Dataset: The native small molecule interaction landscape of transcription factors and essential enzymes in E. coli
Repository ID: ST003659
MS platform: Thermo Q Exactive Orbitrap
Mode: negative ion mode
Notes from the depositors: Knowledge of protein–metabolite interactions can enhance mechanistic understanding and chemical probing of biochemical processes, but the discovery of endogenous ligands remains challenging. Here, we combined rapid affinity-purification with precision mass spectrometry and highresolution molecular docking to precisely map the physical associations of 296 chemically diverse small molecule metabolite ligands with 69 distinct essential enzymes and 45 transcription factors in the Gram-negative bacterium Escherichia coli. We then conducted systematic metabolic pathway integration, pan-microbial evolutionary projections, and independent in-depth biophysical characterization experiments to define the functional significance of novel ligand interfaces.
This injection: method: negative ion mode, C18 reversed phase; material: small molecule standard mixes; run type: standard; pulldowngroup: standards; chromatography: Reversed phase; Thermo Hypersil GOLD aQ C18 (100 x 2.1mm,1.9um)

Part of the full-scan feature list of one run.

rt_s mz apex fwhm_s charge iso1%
304 156.894 1.6e4 25 - -
306 517.129 5.7e4 16 - -
306 397.296 5.5e4 28 - -
306 249.149 5.2e4 17 - -
306 352.934 3.7e4 94 - -
306 427.099 3.5e4 9 - -
306 379.285 2.6e4 10 - -
306 293.212 2.4e4 28 - -
306 455.338 2.3e4 34 - -
306 323.169 2.2e4 34 - -
306 395.280 2.0e4 29 - -
306 310.024 1.7e4 20 - -
307 444.866 6.3e4 84 - -
307 506.836 3.3e4 49 - -
307 389.255 2.4e4 49 - -
307 475.216 1.7e4 7 - -
307 523.276 1.7e4 26 - -
307 475.291 1.6e4 7 - -
307 385.223 1.6e4 11 - -
307 435.224 1.6e4 11 - -
307 469.317 1.6e4 36 - -
307 491.286 1.5e4 5 - -
308 211.170 4.0e4 27 - -
308 391.286 2.4e4 12 - -
308 369.127 1.7e4 21 - -
308 447.260 1.6e4 7 - -
308 243.087 1.4e4 8 - -
309 175.958 7.4e4 239 - -
309 221.097 6.1e4 4 - -
309 270.926 2.8e4 88 - -
309 321.904 1.7e4 32 - -
310 434.837 2.2e4 58 - -
310 397.223 1.7e4 19 - -
312 406.906 2.1e4 38 - -
313 503.130 6.9e4 8 1 39
313 238.954 4.9e4 122 - -
313 441.322 3.7e4 101 - -
313 314.242 2.0e4 20 - -
313 443.338 1.4e4 4 - -
314 371.317 5.1e4 9 - -
314 520.851 1.8e4 38 - -
314 415.198 1.8e4 10 - -
314 281.138 1.5e4 19 - -
315 479.224 5.0e4 5 - -
315 417.250 1.6e4 11 - -
316 285.243 6.6e4 14 - -
316 214.909 1.8e4 8 - -
317 219.175 5.7e4 13 - -
317 368.912 4.4e4 91 - -
317 477.271 1.9e4 14 - -
318 442.904 3.2e4 78 - -
318 301.220 2.1e4 28 - -
318 502.824 1.9e4 11 - -
318 570.846 1.9e4 23 - -
318 387.166 1.8e4 11 - -
318 435.224 1.6e4 11 - -
318 229.881 1.4e4 11 - -
318 184.875 1.4e4 8 - -
319 264.161 2.0e4 10 - -
319 383.317 2.0e4 25 - -
319 190.928 1.7e4 39 - -
319 391.234 1.6e4 10 - -
319 245.139 1.5e4 4 - -
319 411.348 1.4e4 9 - -
320 296.165 4.4e4 4 - -
320 434.233 3.2e4 4 - -
320 329.270 3.1e4 20 - -
320 401.254 2.1e4 63 - -
320 278.907 1.7e4 9 - -
320 231.123 1.5e4 4 - -
321 381.301 6.4e4 15 - -
321 483.333 2.1e4 47 - -
322 319.099 5.1e4 10 - -
322 361.187 1.9e4 27 - -
322 212.969 1.7e4 19 - -
324 397.116 7.5e4 6 - -
324 239.059 6.7e4 5 - -
324 257.129 4.5e4 8 - -
324 313.151 4.3e4 8 - -
324 465.103 3.1e4 5 - -
324 335.145 2.3e4 4 - -
324 277.868 2.0e4 65 - -
325 327.290 3.2e4 8 - -
325 154.897 2.2e4 69 - -
325 453.322 2.0e4 14 - -
325 326.278 2.0e4 9 - -
325 216.997 1.6e4 12 - -
325 443.337 1.6e4 6 - -
326 487.231 6.5e4 5 - -
326 436.899 3.6e4 88 - -
326 549.201 3.0e4 4 - -
326 520.197 2.6e4 8 - -
326 415.270 2.0e4 13 - -
326 237.186 1.9e4 18 - -
326 356.924 1.9e4 18 - -
326 221.154 1.6e4 10 - -
326 174.023 1.4e4 10 - -
328 531.145 2.9e4 5 - -
328 398.336 2.6e4 12 - -
328 570.846 1.8e4 11 - -
328 243.946 1.7e4 9 - -
329 337.275 7.0e4 10 - -
329 411.311 4.6e4 86 - -
330 341.179 2.2e4 29 - -
330 250.063 2.1e4 13 - -
331 496.874 2.3e4 65 - -
331 399.329 1.7e4 6 - -
332 328.257 2.1e4 24 - -
332 198.931 1.6e4 47 - -
333 360.913 6.3e4 109 - -
333 407.278 5.5e4 10 - -
333 407.316 3.6e4 19 - -
333 448.249 3.5e4 4 - -
333 399.311 2.6e4 46 - -
333 385.223 1.8e4 25 - -
333 295.190 1.7e4 11 - -
333 437.327 1.7e4 9 - -
334 372.901 5.6e4 96 - -
334 428.888 3.6e4 92 - -
334 344.936 3.6e4 88 - -
334 390.893 3.5e4 91 - -
334 251.201 3.0e4 23 - -
334 414.889 2.7e4 69 - -
334 460.860 2.3e4 52 - -
334 337.199 2.3e4 6 - -
334 360.901 2.3e4 62 - -
334 327.127 1.8e4 9 - -
334 278.907 1.8e4 10 - -
335 512.853 4.1e4 94 - -
335 499.364 2.2e4 18 - -
335 309.145 2.1e4 5 - -
335 417.250 2.0e4 13 - -
335 314.908 1.9e4 13 - -
335 329.197 1.6e4 18 - -
336 460.249 4.8e4 9 - -
336 191.945 4.3e4 110 - -
336 458.881 3.4e4 96 - -
336 467.337 3.2e4 94 - -
336 361.187 2.1e4 16 - -
336 439.306 1.8e4 9 - -
336 519.281 1.8e4 9 - -
336 403.270 1.8e4 21 - -
336 281.139 1.6e4 11 - -
336 455.264 1.5e4 9 - -
338 297.170 4.3e4 13 - -
338 292.926 3.3e4 98 - -
338 195.102 2.0e4 15 - -
338 303.145 1.9e4 7 - -
338 301.202 1.8e4 8 - -
339 365.231 4.7e4 31 - -
340 323.169 1.8e4 13 - -
341 440.889 7.1e4 94 - -
341 343.144 6.0e4 8 - -
341 399.348 1.6e4 9 - -
342 508.876 3.9e4 87 - -
342 254.926 2.6e4 95 - -
342 411.131 2.2e4 5 - -
343 367.188 4.6e4 6 - -
343 423.311 2.4e4 77 - -
343 497.385 2.2e4 32 - -
343 421.332 2.0e4 13 - -
343 528.337 1.9e4 8 - -
343 447.260 1.7e4 12 - -
345 412.351 2.5e4 11 - -
345 415.270 2.3e4 25 - -
345 379.197 2.2e4 4 - -
345 435.224 1.9e4 23 - -
346 429.286 5.7e4 18 - -
346 413.364 3.8e4 12 - -
346 339.182 2.1e4 64 - -
346 487.254 1.9e4 24 - -
346 253.144 1.8e4 17 - -
347 577.166 4.2e4 14 - -
347 483.369 3.6e4 71 - -
347 234.911 2.3e4 88 - -
347 369.127 2.0e4 22 - -
347 212.969 1.8e4 5 - -
348 681.296 4.9e4 4 - -
348 526.868 3.2e4 73 - -
348 481.353 2.7e4 57 - -
348 580.841 2.2e4 32 - -
349 419.228 1.8e4 12 - -
351 273.223 4.2e4 13 - -
352 301.217 4.4e4 9 - -
352 321.243 2.8e4 9 - -
353 789.213 3.8e4 9 - -
353 350.884 3.4e4 95 - -
353 477.270 2.1e4 15 - -
353 211.097 2.1e4 82 - -
354 239.201 7.8e4 31 - -
354 276.948 4.4e4 112 - -
354 214.948 3.9e4 109 - -
354 428.900 3.2e4 94 - -
354 356.087 3.2e4 29 - -
354 323.259 2.9e4 24 - -
354 215.005 2.5e4 9 - -
354 154.897 2.1e4 4 - -
354 352.920 1.9e4 19 - -
355 394.604 4.6e4 9 - -
355 257.239 2.3e4 18 - -
355 301.238 1.7e4 10 - -
355 594.857 1.6e4 10 - -
356 423.348 5.9e4 16 - -
356 369.337 2.5e4 7 - -
356 313.175 1.8e4 13 - -
357 232.914 6.5e4 106 - -
357 423.275 5.2e4 13 - -
357 417.250 2.3e4 16 - -
358 387.275 7.7e4 67 1 23
358 493.134 4.5e4 10 - -
358 368.325 2.3e4 8 - -
358 436.876 2.3e4 15 - -
358 328.257 2.2e4 10 - -
358 453.177 2.2e4 16 - -
358 407.228 2.2e4 13 - -
358 183.010 1.9e4 10 - -
359 363.176 7.8e4 6 - -
359 341.181 6.2e4 7 - -
359 443.301 4.8e4 40 - -
359 431.164 4.6e4 7 - -
359 287.157 3.9e4 6 - -
359 347.130 3.8e4 5 - -
359 529.335 2.8e4 50 - -
359 440.382 2.7e4 17 - -
359 159.978 2.4e4 105 - -
359 435.310 2.2e4 7 - -
359 503.286 2.0e4 10 - -
359 455.263 2.0e4 14 - -
360 327.127 3.0e4 10 - -
360 311.150 2.7e4 42 - -
360 399.238 2.4e4 62 - -
360 339.182 2.2e4 6 - -
361 327.290 4.2e4 39 - -
361 528.337 2.7e4 17 - -
361 425.364 2.3e4 19 - -
361 231.123 2.2e4 7 - -
361 447.260 1.9e4 10 - -
362 453.358 5.3e4 74 - -
362 277.217 3.9e4 12 - -
362 455.205 1.9e4 8 - -
363 198.931 2.3e4 24 - -
364 511.400 3.5e4 52 - -
364 449.363 2.8e4 17 - -
364 236.096 2.0e4 42 - -
364 345.191 1.9e4 12 - -
365 379.321 6.0e4 12 - -
365 450.882 4.2e4 65 - -
365 287.186 2.3e4 5 - -
365 387.166 2.1e4 24 - -
365 197.081 1.9e4 6 - -
367 441.358 2.6e4 23 - -
367 427.174 2.4e4 10 - -
367 355.212 2.2e4 23 - -
367 553.411 1.9e4 10 - -
367 547.311 1.9e4 6 - -
368 300.902 5.1e4 83 - -
368 349.275 4.2e4 10 - -
368 456.377 4.0e4 15 - -
368 451.342 3.5e4 80 - -
368 369.127 2.6e4 33 - -
368 535.275 2.3e4 11 - -
368 429.250 2.2e4 9 - -
368 385.222 2.1e4 19 - -
369 375.276 5.5e4 5 - -
369 541.410 2.2e4 15 - -
370 321.204 5.8e4 10 - -
370 477.270 2.3e4 6 - -
370 255.087 2.2e4 21 - -
371 282.936 5.4e4 87 - -
371 343.285 3.5e4 20 - -
371 250.145 2.3e4 14 - -
371 437.239 2.0e4 23 - -
372 355.249 2.4e4 19 - -
372 313.202 2.2e4 11 - -
372 531.315 2.2e4 12 - -
372 303.145 2.1e4 7 - -
372 267.123 2.0e4 9 - -
372 429.285 2.0e4 5 - -
372 301.202 1.8e4 18 - -
372 323.169 1.7e4 6 - -
373 453.234 2.4e4 44 - -
374 455.411 3.8e4 15 - -
375 427.343 5.3e4 16 - -
375 469.353 4.4e4 20 - -
375 419.316 3.7e4 7 - -
375 427.306 2.6e4 7 - -
375 245.139 2.5e4 7 - -
375 419.228 2.4e4 17 - -
375 551.306 2.1e4 17 - -
376 439.161 4.4e4 6 - -
376 284.932 3.4e4 109 - -
376 454.398 3.2e4 7 - -
376 445.180 2.7e4 6 - -
376 523.400 2.6e4 50 - -
376 465.357 2.5e4 48 - -
377 299.176 6.0e4 11 - -
377 453.298 4.9e4 32 - -
377 377.192 3.7e4 11 - -
377 491.250 2.3e4 11 - -
377 439.118 2.3e4 19 - -
377 463.379 2.2e4 12 - -
377 362.940 2.1e4 12 - -
377 455.264 2.1e4 19 - -
378 457.317 7.9e4 15 - -
378 433.332 6.5e4 7 - -
378 347.220 5.5e4 10 - -
378 385.223 2.3e4 8 - -
379 374.928 3.1e4 78 - -
379 425.239 2.3e4 24 - -
379 297.207 2.2e4 22 - -
380 565.321 1.9e4 10 - -
381 398.335 2.6e4 11 - -
383 454.273 5.5e4 65 - -
383 473.280 3.3e4 9 - -
383 401.291 2.7e4 52 - -
383 285.040 2.6e4 24 - -
383 157.049 2.4e4 42 - -
383 339.181 2.3e4 20 - -
383 300.153 1.8e4 6 - -
384 471.332 3.7e4 30 - -
384 408.267 2.8e4 29 - -
384 475.218 2.4e4 18 - -
385 465.394 6.2e4 21 - -
385 464.898 3.3e4 29 - -
385 327.145 3.1e4 75 - -
385 515.320 3.0e4 40 - -
385 308.916 3.0e4 24 - -
385 354.309 3.0e4 10 - -
385 352.255 2.8e4 11 - -
385 313.175 2.1e4 12 - -
386 446.905 7.1e4 47 - -
386 514.892 6.3e4 58 - -
386 350.923 4.3e4 51 - -
386 170.943 2.8e4 18 - -
386 191.918 2.6e4 81 - -
386 281.138 2.5e4 15 - -
386 539.271 2.3e4 10 - -
386 382.895 2.1e4 7 - -
387 368.889 5.5e4 58 - -
387 485.347 4.8e4 30 - -
387 358.951 4.1e4 49 - -
387 582.880 2.8e4 26 - -
387 518.870 2.7e4 57 - -
387 381.113 2.5e4 36 - -
387 400.333 2.3e4 11 - -
388 220.965 4.6e4 19 - -
388 296.890 3.8e4 28 - -
388 259.155 3.6e4 78 - -
388 211.097 3.3e4 20 - -
388 503.286 2.5e4 7 - -
388 549.327 2.2e4 16 - -
389 374.906 4.4e4 17 - -
389 303.232 4.4e4 11 - -
389 228.902 2.8e4 14 - -
389 373.223 2.7e4 91 - -
389 479.322 2.6e4 7 - -
390 377.272 4.5e4 51 - -
390 521.259 3.9e4 37 - -
390 443.261 3.4e4 33 - -
390 271.155 2.7e4 95 - -
390 467.250 2.6e4 10 - -
391 481.389 5.3e4 47 - -
391 473.237 4.5e4 24 - -
391 309.174 4.1e4 81 - -
391 313.129 4.1e4 49 - -
391 581.442 3.9e4 14 - -
391 563.232 3.7e4 16 - -
391 162.967 3.6e4 49 - -
391 361.150 3.6e4 37 - -
391 419.240 3.4e4 11 - -
391 193.014 2.8e4 68 - -
392 495.405 7.5e4 56 - -
392 510.423 6.7e4 17 - -
392 505.187 6.4e4 9 - -
392 446.208 5.3e4 62 - -
392 553.447 4.8e4 43 - -
392 493.169 4.3e4 6 - -
392 487.253 3.8e4 18 - -
392 327.190 3.7e4 43 - -
392 214.152 3.0e4 81 - -
393 737.416 7.6e4 7 - -
393 663.156 7.1e4 20 - -
393 657.139 6.6e4 7 - -
393 677.520 6.5e4 11 - -
393 409.243 5.6e4 9 - -
393 359.183 5.5e4 6 - -
393 266.874 5.4e4 7 - -
393 425.181 5.2e4 8 - -
393 505.300 4.7e4 9 - -
393 301.237 4.7e4 9 - -
393 231.087 4.1e4 28 - -
393 174.950 4.1e4 24 - -
393 535.436 3.7e4 16 - -
393 515.247 3.6e4 53 - -
393 373.148 3.6e4 9 - -
393 473.327 3.6e4 13 - -
393 353.136 3.4e4 9 - -
393 458.259 3.4e4 4 - -
393 411.384 3.3e4 9 - -
394 427.172 7.3e4 14 - -
